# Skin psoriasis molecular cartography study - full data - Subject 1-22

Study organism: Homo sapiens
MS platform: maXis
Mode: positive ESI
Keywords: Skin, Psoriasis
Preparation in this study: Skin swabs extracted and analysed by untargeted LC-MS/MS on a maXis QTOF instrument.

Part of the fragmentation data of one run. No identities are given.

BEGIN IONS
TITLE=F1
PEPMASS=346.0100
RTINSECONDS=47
101.9468 41
112.0995 79
113.1100 67
128.9330 50
155.9951 35
171.0247 42
172.9827 35
174.0092 36
175.1176 52
229.1130 39
230.0046 37
243.0151 37
301.0252 40
302.0269 100
303.0215 67
303.0913 40
327.1545 39
329.0630 38
END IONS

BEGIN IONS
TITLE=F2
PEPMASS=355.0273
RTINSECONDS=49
115.0528 20
117.0100 31
139.9816 30
152.0477 26
161.0484 33
181.0493 38
183.0208 24
183.1740 28
209.0420 32
230.9462 24
249.0294 35
273.1076 21
295.1731 20
311.0407 35
334.0547 27
337.0135 40
353.0775 30
355.0245 100
END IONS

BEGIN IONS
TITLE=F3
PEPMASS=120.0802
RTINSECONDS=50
84.9602 18
88.0218 8
103.0598 13
116.1407 8
120.0800 100
END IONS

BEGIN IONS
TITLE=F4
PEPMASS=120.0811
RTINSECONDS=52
76.9720 100
84.9602 25
102.9690 26
103.0598 39
113.9614 22
120.0822 60
END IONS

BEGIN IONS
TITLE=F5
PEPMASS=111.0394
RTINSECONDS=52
77.9957 44
88.0217 37
98.5109 100
99.0114 45
99.2273 7
99.3025 17
99.5325 46
99.6733 8
99.6912 7
99.8103 22
100.1482 45
107.5166 49
108.5498 55
END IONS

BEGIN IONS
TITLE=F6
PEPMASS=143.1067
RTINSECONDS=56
83.0838 100
84.9584 76
97.0629 44
107.0842 33
120.9805 41
125.0949 83
143.1085 89
END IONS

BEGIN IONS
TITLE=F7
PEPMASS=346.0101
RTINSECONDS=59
86.0964 47
101.9668 41
119.9441 12
148.0758 44
173.0925 47
185.1054 45
186.1183 24
189.1163 8
223.1283 45
233.1689 56
235.0456 27
240.0860 35
279.0663 38
302.0236 100
312.2302 40
327.1292 49
346.0068 73
END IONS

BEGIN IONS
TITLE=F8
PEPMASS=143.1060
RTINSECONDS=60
84.9620 18
97.0992 52
98.0722 12
107.0831 42
125.0918 41
143.1049 100
END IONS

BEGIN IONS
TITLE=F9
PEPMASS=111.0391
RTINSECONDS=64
79.0209 76
87.0064 55
88.0263 100
96.0121 53
END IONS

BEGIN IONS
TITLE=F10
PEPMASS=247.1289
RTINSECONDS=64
111.1145 37
132.1012 24
136.0766 16
146.0556 34
153.0863 13
169.1166 27
187.1015 39
201.1167 24
211.1311 33
219.0434 42
229.1160 43
231.1608 30
247.1253 100
END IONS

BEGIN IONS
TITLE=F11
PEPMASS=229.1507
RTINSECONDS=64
84.0428 20
86.0946 30
105.0329 22
113.9615 29
114.0889 34
116.0658 10
132.1012 35
133.0625 35
141.9548 19
149.0597 100
150.0619 26
160.1893 11
183.1094 45
189.0453 32
196.1436 42
211.1068 34
END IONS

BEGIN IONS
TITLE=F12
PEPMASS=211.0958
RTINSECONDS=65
84.9602 32
87.0435 34
105.0363 52
120.0835 21
125.0551 46
131.0727 29
136.9337 39
146.0676 29
149.0574 76
153.0888 34
175.0913 15
178.0605 37
193.1116 36
195.1204 43
205.0260 24
211.0935 100
END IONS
